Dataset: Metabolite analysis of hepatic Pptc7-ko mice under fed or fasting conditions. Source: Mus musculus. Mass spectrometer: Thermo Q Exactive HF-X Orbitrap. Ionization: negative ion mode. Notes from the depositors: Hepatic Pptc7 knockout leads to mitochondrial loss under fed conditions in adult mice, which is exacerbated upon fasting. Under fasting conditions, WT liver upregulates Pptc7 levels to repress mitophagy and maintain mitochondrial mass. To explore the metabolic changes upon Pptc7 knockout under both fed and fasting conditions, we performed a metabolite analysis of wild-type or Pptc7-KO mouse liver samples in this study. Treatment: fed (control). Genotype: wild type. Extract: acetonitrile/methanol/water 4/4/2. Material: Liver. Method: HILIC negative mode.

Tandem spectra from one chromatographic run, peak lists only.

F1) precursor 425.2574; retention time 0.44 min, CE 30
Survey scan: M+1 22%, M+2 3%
96.9590:29, 340.2029:10, 425.2576:999

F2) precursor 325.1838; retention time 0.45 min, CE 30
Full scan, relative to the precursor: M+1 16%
183.0104:8, 325.1840:999

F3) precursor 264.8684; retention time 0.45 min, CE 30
96.9590:999, 264.8678:52

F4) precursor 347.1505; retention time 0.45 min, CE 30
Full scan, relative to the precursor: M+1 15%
96.9590:43, 265.1477:999, 267.0663:97

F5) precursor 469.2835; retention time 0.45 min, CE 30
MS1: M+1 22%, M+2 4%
96.9590:30, 469.2836:999

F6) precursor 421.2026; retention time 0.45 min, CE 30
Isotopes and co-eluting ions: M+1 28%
80.9641:32, 339.1996:999

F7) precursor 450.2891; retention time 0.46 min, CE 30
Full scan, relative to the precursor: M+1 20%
57.9746:8, 96.9591:128, 98.9549:5, 450.2898:999

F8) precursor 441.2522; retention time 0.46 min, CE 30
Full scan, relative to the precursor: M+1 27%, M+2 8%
96.9591:36, 441.2526:999

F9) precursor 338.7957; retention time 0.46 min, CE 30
339.1997:999

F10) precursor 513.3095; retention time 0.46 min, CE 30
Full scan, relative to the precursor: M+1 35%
80.9641:5, 96.9591:32, 339.1994:23, 513.3103:999

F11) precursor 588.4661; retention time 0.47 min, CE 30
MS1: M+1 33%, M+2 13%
336.2212:703, 350.2366:164, 588.4676:999

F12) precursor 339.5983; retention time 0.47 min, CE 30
183.0105:999

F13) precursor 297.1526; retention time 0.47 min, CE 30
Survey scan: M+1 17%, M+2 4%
183.0105:9, 297.1527:999

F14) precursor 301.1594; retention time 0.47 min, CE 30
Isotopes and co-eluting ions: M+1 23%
286.1360:29, 301.1595:999

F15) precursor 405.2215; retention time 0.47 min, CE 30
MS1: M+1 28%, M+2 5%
80.9641:38, 96.9590:5, 287.1435:5, 390.1989:45, 405.2224:999

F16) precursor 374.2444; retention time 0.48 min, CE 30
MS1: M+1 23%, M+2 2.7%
374.2447:999

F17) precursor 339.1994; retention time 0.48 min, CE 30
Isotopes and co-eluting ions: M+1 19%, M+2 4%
338.7960:9, 339.1996:999

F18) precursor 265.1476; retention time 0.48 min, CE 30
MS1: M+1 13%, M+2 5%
96.9590:160, 265.1478:999

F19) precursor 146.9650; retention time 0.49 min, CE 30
61.9872:999

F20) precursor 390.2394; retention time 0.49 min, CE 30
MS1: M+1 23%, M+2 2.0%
389.7416:5, 390.2398:999

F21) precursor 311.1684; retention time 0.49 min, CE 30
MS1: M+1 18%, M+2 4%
183.0103:7, 274.8805:59, 292.8912:28, 311.1685:999

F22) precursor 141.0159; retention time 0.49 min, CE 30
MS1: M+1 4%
59.0127:999, 141.0197:165

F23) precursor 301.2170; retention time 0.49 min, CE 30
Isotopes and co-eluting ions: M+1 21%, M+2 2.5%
283.2062:27, 286.1358:5, 301.2169:999

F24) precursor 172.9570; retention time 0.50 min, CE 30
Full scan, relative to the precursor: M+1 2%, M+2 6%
154.9465:999, 172.9571:140

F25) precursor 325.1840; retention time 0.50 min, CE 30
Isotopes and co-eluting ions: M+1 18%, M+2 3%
183.0106:6, 325.1840:999

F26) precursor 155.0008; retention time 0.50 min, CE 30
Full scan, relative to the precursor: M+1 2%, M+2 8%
59.0127:999, 136.9357:56

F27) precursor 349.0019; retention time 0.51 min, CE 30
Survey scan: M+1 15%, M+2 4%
269.0454:999

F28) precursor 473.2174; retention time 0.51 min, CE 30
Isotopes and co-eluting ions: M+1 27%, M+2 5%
59.0127:999, 94.9795:58

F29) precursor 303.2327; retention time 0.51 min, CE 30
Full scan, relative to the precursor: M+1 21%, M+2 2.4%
303.2328:999

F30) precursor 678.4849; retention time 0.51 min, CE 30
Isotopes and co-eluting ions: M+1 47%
302.2206:36, 303.2328:999, 374.2447:268

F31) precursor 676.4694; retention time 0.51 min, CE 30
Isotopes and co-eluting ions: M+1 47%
299.2015:39, 300.2049:65, 301.2173:999, 374.2448:206

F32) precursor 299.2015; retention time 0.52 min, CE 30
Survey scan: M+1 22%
298.8669:10, 299.2014:999

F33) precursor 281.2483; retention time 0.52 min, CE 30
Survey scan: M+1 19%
281.2486:999

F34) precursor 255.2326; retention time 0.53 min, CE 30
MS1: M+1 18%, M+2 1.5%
254.9693:8, 255.2327:999

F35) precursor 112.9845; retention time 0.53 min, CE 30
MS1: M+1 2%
68.9947:999, 112.9846:68

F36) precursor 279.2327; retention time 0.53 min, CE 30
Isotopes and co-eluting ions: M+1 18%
261.2221:5, 279.2328:999

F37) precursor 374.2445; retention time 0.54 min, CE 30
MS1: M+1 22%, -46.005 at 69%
124.0064:143, 374.2446:999

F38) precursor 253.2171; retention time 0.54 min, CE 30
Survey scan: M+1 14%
253.0505:107, 253.2171:999

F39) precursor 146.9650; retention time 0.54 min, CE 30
61.9872:999

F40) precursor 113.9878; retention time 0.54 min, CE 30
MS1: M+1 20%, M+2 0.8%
68.9946:999, 69.9980:938, 113.9879:125
